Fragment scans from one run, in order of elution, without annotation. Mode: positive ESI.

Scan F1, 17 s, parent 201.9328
[112.1121  1114; 119.0172  486; 126.0218  1457; 129.1380  1571; 132.9576  657; 136.0500  514; 142.9491  829; 156.0658  771; 201.9321  9999]

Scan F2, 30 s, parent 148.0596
[84.0457  3208; 85.0131  755; 85.0475  620; 100.9865  350; 101.0680  431; 102.0518  377; 102.9675  485; 130.0480  4123; 130.0809  809; 139.0156  755; 148.0616  9999]

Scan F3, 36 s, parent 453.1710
[130.0494  503; 132.0768  470; 132.1005  6845; 133.1063  638; 137.0460  554; 138.0157  939; 138.0508  856; 156.0295  990; 174.0391  470; 180.0285  453; 194.0427  2348; 212.0556  1241; 213.0619  906; 222.0356  1040; 226.0211  721; 241.0484  470; 258.0646  688; 259.0660  520; 276.0753  1795; 284.9681  520; 304.0678  2164; 322.0757  9999; 323.0809  1946; 329.1739  554; 349.0260  604; 354.0379  537; 361.0515  839; 438.0047  587]

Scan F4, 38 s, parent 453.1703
[84.0453  961; 113.0274  932; 130.0483  989; 132.1007  5620; 148.0599  1214; 160.0121  932; 166.0550  1356; 194.0419  4462; 198.0363  876; 202.0793  961; 212.0520  2090; 222.0375  1554; 240.0491  2457; 241.0564  847; 256.7910  1384; 258.0605  5224; 276.0682  2231; 284.0019  876; 304.0652  3615; 316.0329  1836; 322.0761  9999; 323.0540  1130; 327.0869  1440; 333.0716  1243; 349.0328  819; 379.0445  961; 418.8868  961; 431.2414  932]

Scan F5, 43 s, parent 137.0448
[134.0275  628; 137.0455  9999]

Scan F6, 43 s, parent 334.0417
[76.0210  996; 84.0434  3386; 98.9696  1195; 110.0303  1075; 130.0474  2071; 131.0707  1116; 154.9918  916; 155.0659  1116; 157.9906  1195; 171.9699  1036; 212.9776  1872; 213.0322  996; 224.9717  956; 232.8663  956; 242.9838  956; 254.9852  956; 257.9926  956; 268.8885  956; 270.9878  1434; 279.0785  1195; 280.0211  1235; 288.0043  916; 290.0577  1355; 291.0534  916; 305.0348  956; 307.0823  1474; 330.9576  1633; 334.0439  9999]

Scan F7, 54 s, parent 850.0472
[152.0637  459; 218.9612  655; 246.9264  475; 290.9834  492; 291.0711  393; 297.9340  410; 321.9626  492; 329.9817  426; 389.4035  426; 408.9203  410; 419.9820  442; 452.9161  393; 529.9257  361; 537.9032  393; 565.9743  361; 579.3704  475; 583.9572  377; 585.8374  410; 655.9734  361; 675.9807  869; 688.2825  541; 693.9974  508; 706.9016  492; 714.4573  541; 808.0064  9999; 808.9987  2049; 842.8101  393; 850.0428  1918]

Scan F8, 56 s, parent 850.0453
[132.0779  689; 152.0534  532; 153.0646  472; 227.9575  532; 431.9394  630; 451.9588  866; 461.9510  433; 528.7551  472; 544.9717  472; 568.7504  532; 588.0136  669; 588.7455  472; 630.0089  964; 655.9705  768; 675.9725  590; 691.7760  728; 693.9816  669; 698.4415  689; 740.0911  630; 746.8014  630; 751.9206  551; 794.5477  649; 807.8912  787; 807.9991  9999; 808.9816  2008; 810.0582  512; 813.1716  532; 850.0466  4467]

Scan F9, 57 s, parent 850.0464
[175.9820  528; 245.9374  784; 246.9166  443; 255.9715  613; 277.9588  443; 379.0165  358; 411.9298  443; 450.9416  579; 503.8589  511; 505.9898  375; 543.9716  681; 559.1455  409; 559.9667  375; 561.3329  358; 561.9755  545; 563.9690  868; 566.5294  528; 655.9816  392; 676.9780  375; 693.9573  426; 694.0036  409; 695.9769  545; 731.5163  494; 807.9243  937; 808.0009  9999; 809.0062  2129; 810.7260  409; 850.0540  3237]

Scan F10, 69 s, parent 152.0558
[81.0661  549; 89.0600  1846; 132.9578  2145; 135.0293  1595; 142.9562  723; 148.9762  698; 152.0577  9999]

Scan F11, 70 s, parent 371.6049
[76.0392  7533; 84.0449  4931; 97.0304  3425; 119.0698  4108; 130.0483  9999; 134.0236  4521; 136.0631  3288; 170.0197  3835; 177.0545  4658; 179.0484  3835; 188.0785  4108; 192.9972  3835; 206.1800  3698; 229.0687  3562; 233.0639  5341; 234.9947  3288; 243.0639  3288; 245.0347  3562; 259.0946  4108; 272.9369  4245; 280.0312  3698; 305.9891  4108; 307.0832  6850; 331.9585  5615; 334.0878  5751; 335.1628  3835; 353.1390  4108; 363.0841  3562]

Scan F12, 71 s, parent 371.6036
[85.0477  2137; 130.0482  9999; 131.0498  2483; 131.8606  1310; 136.0583  1793; 177.0303  3518; 185.0333  1861; 189.0337  1310; 210.9662  2207; 220.9997  3447; 222.8986  1379; 233.0474  1861; 239.0192  2345; 243.0154  2069; 243.0457  2413; 245.0820  1379; 246.8864  1586; 254.0314  2483; 270.9432  1793; 272.9999  1931; 280.9377  1586; 305.8076  2345; 307.0864  6137; 308.0804  1310; 310.2544  1861; 334.0955  4274; 355.0702  3103; 363.0956  1793]

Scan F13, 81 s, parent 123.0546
[122.0134  709; 122.0928  1614; 123.0556  9999]

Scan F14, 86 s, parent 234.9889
[110.0712  1067; 116.9840  909; 119.0008  1028; 132.9573  5571; 146.9750  830; 150.9703  8852; 154.9749  2174; 174.9682  3200; 174.9978  1028; 177.0039  1976; 188.9801  1225; 191.9697  1028; 192.9750  9999; 193.0308  1186; 193.9905  948; 194.9779  1344; 195.0151  3122; 199.1224  830; 201.0093  1265; 204.9821  1106; 208.0117  948; 210.9856  3518; 211.9386  1305; 216.0546  909; 217.0020  1146; 217.1015  790; 224.9693  948; 225.0441  1621]

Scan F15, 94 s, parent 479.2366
[102.0532  271; 116.0346  231; 129.0669  218; 129.1026  1374; 134.0466  443; 147.1124  205; 167.1202  218; 187.1112  225; 215.1036  297; 216.1123  231; 218.0855  231; 222.1172  317; 227.0643  251; 239.1516  291; 249.0903  225; 257.1705  238; 358.2161  430; 378.2289  344; 386.2551  218; 396.3864  218; 431.8871  211; 433.8168  258; 434.8947  238; 435.2231  218; 439.7403  218; 442.0280  304; 473.2315  582; 479.2390  9999]

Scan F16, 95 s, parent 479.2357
[84.0422  594; 97.0292  555; 108.9893  517; 129.0993  1226; 130.0845  555; 144.0679  747; 169.1011  575; 181.0608  613; 212.1414  555; 215.1144  1016; 231.0947  728; 252.0718  1265; 286.9586  498; 296.8073  613; 324.1157  536; 373.1476  517; 387.9940  1149; 397.7371  517; 408.2252  575; 426.4846  536; 427.0327  594; 464.0763  747; 466.2002  1188; 473.2301  1169; 473.5699  1207; 477.2536  575; 477.6686  594; 479.2382  9999]

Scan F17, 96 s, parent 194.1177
[116.9623  615; 118.9419  646; 132.9512  707; 133.0861  369; 134.9967  892; 135.0404  2646; 136.9520  831; 140.0748  677; 150.9685  1046; 152.1188  1200; 153.0142  677; 153.9763  1230; 154.9763  954; 155.9759  1016; 159.0619  400; 164.9816  615; 171.9786  1230; 171.9968  800; 174.9635  1415; 176.9516  646; 177.1159  769; 178.0180  1230; 194.1178  9999]

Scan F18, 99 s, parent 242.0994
[75.0410  695; 86.0972  516; 98.9740  448; 101.9645  807; 113.0081  762; 125.0421  359; 127.0490  2040; 128.0679  291; 140.0007  583; 142.9546  605; 155.9741  1188; 156.9755  471; 159.9693  403; 176.0220  605; 177.0056  516; 182.9849  695; 184.1470  426; 187.0581  493; 195.0123  650; 195.0887  538; 196.0205  605; 199.0333  605; 199.0668  583; 209.2107  516; 217.0036  314; 224.0912  291; 240.0513  471; 242.1007  9999]

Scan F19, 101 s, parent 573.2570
[84.0454  1269; 88.0382  1904; 102.0522  2788; 116.0343  1019; 129.1018  3056; 134.0444  4731; 135.0513  1173; 138.0562  981; 155.0809  884; 171.1094  884; 173.0898  4423; 186.1244  2326; 201.0851  7021; 231.0555  846; 249.0710  2866; 253.1292  846; 284.1229  942; 360.1062  961; 477.7516  1615; 528.8958  1366; 528.9246  1769; 529.1452  865; 532.2467  865; 535.7729  981; 567.2490  3269; 567.5828  1481; 571.2692  1981; 573.2581  9999]

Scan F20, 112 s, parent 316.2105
[86.0957  917; 102.0906  1222; 117.0654  2663; 121.0759  1135; 123.1176  4760; 128.0853  1005; 129.0991  1354; 132.0978  829; 173.0447  1747; 176.0177  1179; 200.1820  961; 201.1186  1092; 205.0574  1092; 217.9438  1005; 225.1171  1222; 243.1168  1747; 245.0324  1965; 246.0992  1442; 256.0290  1310; 256.1644  1833; 260.1280  1616; 272.1569  1005; 280.9278  1135; 291.0087  1092; 291.1115  961; 302.8738  1572; 308.0883  917; 316.2132  9999]

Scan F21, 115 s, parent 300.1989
[87.9677  862; 115.0863  690; 123.0731  591; 123.1141  714; 128.0575  739; 129.0976  714; 132.1012  788; 143.0926  690; 143.1200  714; 151.1173  640; 159.0633  739; 165.1039  714; 166.9935  714; 185.1643  640; 193.1383  5615; 201.0456  813; 203.0249  616; 216.1234  1576; 220.0405  837; 230.1032  813; 245.1436  640; 250.1581  1452; 256.9907  837; 270.1908  788; 278.0145  616; 293.1829  616; 294.1955  862; 300.1953  9999]

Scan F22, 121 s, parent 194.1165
[76.0394  1070; 76.9705  669; 81.0428  468; 113.9622  936; 114.9463  836; 120.0785  9398; 131.9205  635; 133.0743  1237; 136.9532  803; 139.0533  1003; 145.0666  1739; 147.0784  535; 150.9660  736; 159.9491  702; 174.9658  1070; 194.1144  9999]

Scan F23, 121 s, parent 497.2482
[86.0945  1763; 120.0802  9999; 121.0793  1158; 129.1017  3027; 130.0542  1473; 134.0456  1341; 136.0749  1263; 138.1228  973; 182.0781  947; 190.0705  1131; 191.0623  1184; 197.1228  1158; 201.1216  947; 225.1201  1184; 233.1619  1395; 248.0117  947; 256.1318  1079; 261.1615  1526; 305.1800  1131; 307.0127  973; 314.1380  1027; 352.8296  947; 379.7489  973; 383.7973  947; 449.7456  1000; 478.8850  1289; 492.7793  1395; 497.2462  7446]

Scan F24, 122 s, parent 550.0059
[86.0957  3154; 104.0520  638; 115.9612  2517; 132.1035  655; 142.0772  742; 142.8233  690; 148.0591  742; 155.1180  724; 187.1107  690; 215.1436  655; 248.9110  638; 292.9482  690; 319.9351  1103; 329.9716  655; 415.1798  1069; 493.7718  793; 512.2689  673; 526.5091  1258; 526.9921  9999; 527.4868  828; 532.7638  810; 538.5000  759; 539.4791  879; 540.6481  690; 544.5414  707; 546.1313  690; 547.2985  1293; 547.5692  965]

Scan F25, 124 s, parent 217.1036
[83.0510  1200; 86.0954  862; 116.9867  769; 133.9635  800; 135.0019  1016; 142.9514  769; 150.9645  800; 155.9700  677; 161.9636  1016; 173.9839  3076; 174.9478  615; 175.0126  1016; 179.0045  492; 189.9205  431; 191.9880  707; 198.0467  984; 211.0075  923; 217.1031  9999]

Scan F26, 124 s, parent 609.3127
[101.0705  940; 103.0564  887; 110.0761  1070; 129.0668  1175; 129.1003  3003; 140.0744  940; 177.7915  1122; 187.1420  1149; 201.0832  1227; 208.1138  887; 225.1246  887; 240.0992  887; 273.1454  1044; 332.1499  1044; 356.7202  887; 442.1875  1018; 445.4908  940; 480.9981  1070; 497.2926  992; 522.5850  940; 577.0536  1749; 587.8444  1044; 598.0013  1488; 600.8370  1097; 606.3351  966; 607.1252  940; 607.2841  940; 609.3138  9999]

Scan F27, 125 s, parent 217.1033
[111.9812  585; 115.1088  585; 131.9495  585; 132.9534  975; 135.1098  668; 142.9533  835; 149.9848  668; 150.9657  1308; 155.0650  919; 163.0295  668; 163.1127  752; 165.0084  752; 168.9597  334; 173.9545  529; 174.9783  1142; 175.9862  668; 182.0681  696; 192.9912  529; 194.9447  390; 217.1044  9999]

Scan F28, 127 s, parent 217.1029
[84.0799  870; 113.0275  898; 125.0968  551; 129.0665  928; 134.9589  754; 142.9554  551; 143.0518  609; 143.0758  609; 150.9788  754; 156.0808  551; 173.9821  928; 174.9569  609; 174.9830  1565; 188.0662  522; 188.9919  696; 191.0397  1276; 192.9672  1623; 200.0998  638; 217.1021  9999]

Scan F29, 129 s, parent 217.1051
[80.9806  940; 132.9591  2990; 135.0794  812; 137.0206  3803; 138.0248  1495; 139.0273  1410; 141.0021  1367; 144.0788  2307; 148.9757  598; 151.9422  2008; 155.0464  1196; 155.9758  983; 159.9714  1282; 167.0232  940; 172.9523  854; 173.9799  1794; 176.9999  1025; 178.0157  983; 187.1026  1196; 188.1139  684; 192.9784  940; 193.9733  598; 195.9585  513; 199.1879  1196; 213.0353  1837; 217.1025  9999]

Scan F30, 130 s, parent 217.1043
[80.9922  491; 115.0517  920; 115.9483  828; 123.0797  644; 132.9635  1565; 133.9297  1350; 137.0237  2484; 155.9726  1074; 159.0821  798; 173.0246  644; 173.9887  399; 175.9893  736; 176.0969  1288; 191.0374  1963; 192.9774  2239; 193.9794  767; 195.0131  644; 196.0547  798; 198.1462  736; 201.9386  583; 209.9849  798; 217.1059  9999]

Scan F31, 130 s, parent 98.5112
[86.0061  1236; 87.0038  4006; 95.0109  899; 96.0088  9999]

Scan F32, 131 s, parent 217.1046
[91.0540  771; 98.9650  801; 111.9519  594; 115.0739  831; 129.0900  623; 129.9908  564; 130.9865  831; 132.9585  1514; 133.9266  861; 135.0303  594; 140.9964  771; 155.9716  475; 168.9777  415; 169.9446  594; 170.9837  861; 173.1341  653; 173.9881  1632; 177.0061  564; 192.9731  327; 194.9815  861; 199.0371  1098; 217.1025  9999]

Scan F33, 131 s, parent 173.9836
[90.9028  2677; 111.9831  3099; 115.9960  2536; 116.0673  3380; 119.0826  5494; 132.0636  3663; 132.9271  3380; 132.9624  7183; 133.9481  2958; 144.9577  3663; 149.9398  9159; 150.9684  3805; 155.9754  9999; 158.0612  2254; 159.9491  3380; 167.9550  2816]

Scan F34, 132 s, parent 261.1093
[84.0828  703; 98.9732  820; 149.0974  742; 158.0475  1133; 158.1683  508; 169.0770  1250; 177.0652  859; 195.0235  1914; 204.9918  898; 205.0755  1172; 208.9936  937; 215.0235  859; 241.7937  1055; 242.2186  820; 245.1318  859; 255.0641  625; 261.1083  9999]

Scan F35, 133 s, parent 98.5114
[87.0035  9999; 95.0076  2578]

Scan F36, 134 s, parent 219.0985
[113.9607  439; 121.0120  815; 131.0858  1473; 135.0200  1003; 135.0810  627; 149.0169  564; 150.1377  752; 161.0905  659; 177.0069  407; 195.0191  972; 202.1399  784; 217.1021  1317; 219.0950  9999]

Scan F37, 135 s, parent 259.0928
[115.0468  739; 148.0345  1056; 150.9871  563; 164.9902  845; 165.1360  1197; 185.9302  1127; 191.0355  810; 192.0040  458; 198.1154  986; 214.9293  1162; 219.0930  6371; 220.1043  1162; 223.1728  845; 228.0586  563; 234.0713  493; 235.9670  563; 236.0056  2676; 237.0295  598; 237.1127  845; 243.1636  387; 248.9434  669; 259.0911  9999]

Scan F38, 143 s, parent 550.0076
[115.9627  1333; 133.9690  974; 151.9768  1205; 152.1423  1153; 213.0881  846; 246.9216  795; 255.0757  820; 322.9954  795; 352.1912  1435; 409.7502  820; 424.2610  948; 431.9898  1179; 467.4536  1589; 469.8001  871; 474.2226  1435; 482.6745  1051; 498.2711  923; 525.9973  1410; 526.5024  846; 526.9916  9999; 527.4034  820; 527.4851  3794; 528.9921  1512; 531.5154  974; 536.7021  897; 536.9958  1000; 537.5235  974; 538.5028  1230]

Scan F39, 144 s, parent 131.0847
[86.0969  3508; 90.9437  956; 91.0519  1072; 102.0560  870; 113.9646  1710; 116.0618  898; 116.9649  696; 121.9608  754; 131.0807  9999]

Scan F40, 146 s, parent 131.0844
[85.9757  341; 86.0957  435; 86.9997  186; 90.9008  435; 97.0046  373; 113.9615  1693; 114.0206  450; 116.0563  512; 121.9742  512; 131.0857  9999]

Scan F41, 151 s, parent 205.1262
[84.0450  467; 99.0595  857; 116.9918  442; 121.9641  623; 123.0808  545; 125.9721  831; 127.0931  519; 139.0721  753; 139.9828  779; 145.0632  312; 145.0976  571; 149.0117  805; 177.0250  467; 177.0896  493; 178.0933  623; 178.1170  571; 179.0298  701; 179.9809  1117; 180.1069  545; 180.9828  416; 187.1127  1637; 188.0731  519; 193.0620  805; 205.1260  9999]

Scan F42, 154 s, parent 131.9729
[86.0941  6199; 91.0499  2000; 113.9641  7102; 120.0265  2701; 131.9726  9999]

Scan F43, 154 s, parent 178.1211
[119.0832  1207; 129.0706  1594; 133.9746  1034; 145.0999  1078; 147.0759  2112; 151.0895  474; 154.9457  1250; 161.0042  1466; 161.0804  1982; 165.0238  733; 178.1179  9999]

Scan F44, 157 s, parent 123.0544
[80.0507  689; 82.0113  533; 99.9470  933; 108.9549  600; 113.9630  1333; 117.9351  444; 123.0560  9999]

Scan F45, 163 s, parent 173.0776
[84.0463  850; 97.9884  525; 128.9882  425; 131.9278  2949; 131.9980  500; 149.9427  1550; 149.9613  825; 149.9847  475; 153.9574  600; 155.9691  700; 167.9491  350; 169.9461  550; 171.0615  575; 173.0790  9999]

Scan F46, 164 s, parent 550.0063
[115.9618  3589; 141.0666  1492; 160.9998  1733; 173.0937  1492; 283.0183  1371; 315.1192  1290; 321.9298  1129; 346.8867  1089; 352.1540  1089; 381.6905  1089; 439.8149  1089; 451.7273  1492; 471.0054  1854; 518.3742  1169; 524.1206  1048; 525.0115  1048; 525.9944  2379; 526.5072  3266; 526.8433  1814; 526.9877  9999; 527.5015  2702; 527.9996  2097; 529.3176  1330; 531.5117  3186; 538.0052  3064; 538.4974  1290; 540.4948  1572; 548.0640  1774]

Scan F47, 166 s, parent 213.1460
[74.9531  795; 84.9603  666; 93.0663  590; 99.9861  1000; 125.9871  615; 129.9372  923; 137.9611  846; 143.9997  666; 149.9359  538; 150.0219  871; 153.0302  615; 161.1337  615; 164.0589  948; 172.9763  769; 173.9762  384; 176.0489  666; 182.9796  641; 194.0989  1025; 195.1187  1307; 213.1447  9999]

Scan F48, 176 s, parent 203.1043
[114.0747  1099; 120.0551  769; 133.9612  622; 137.9699  1575; 151.1131  549; 157.0095  1282; 179.9571  732; 179.9831  696; 188.0686  732; 203.1046  9999]

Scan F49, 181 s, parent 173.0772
[81.0672  4067; 102.9444  3188; 124.0893  1869; 125.9651  2529; 127.0361  2197; 129.9920  2639; 131.9251  5717; 149.9416  7255; 154.0867  1978; 155.9725  4614; 167.9483  4286; 168.8430  2748; 173.0787  9999]

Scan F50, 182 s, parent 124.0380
[113.9627  6441; 115.9915  3050; 124.0398  9999]

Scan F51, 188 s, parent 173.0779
[104.1094  682; 105.9697  631; 112.0723  505; 113.0971  480; 126.9727  1061; 130.9304  732; 131.9296  2651; 132.0039  555; 142.0639  783; 149.9370  884; 153.0060  757; 155.0492  707; 155.9706  732; 173.0775  9999]

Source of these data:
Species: Mus musculus
Acquired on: maXis
Health: autism spectrum disorder model
Study: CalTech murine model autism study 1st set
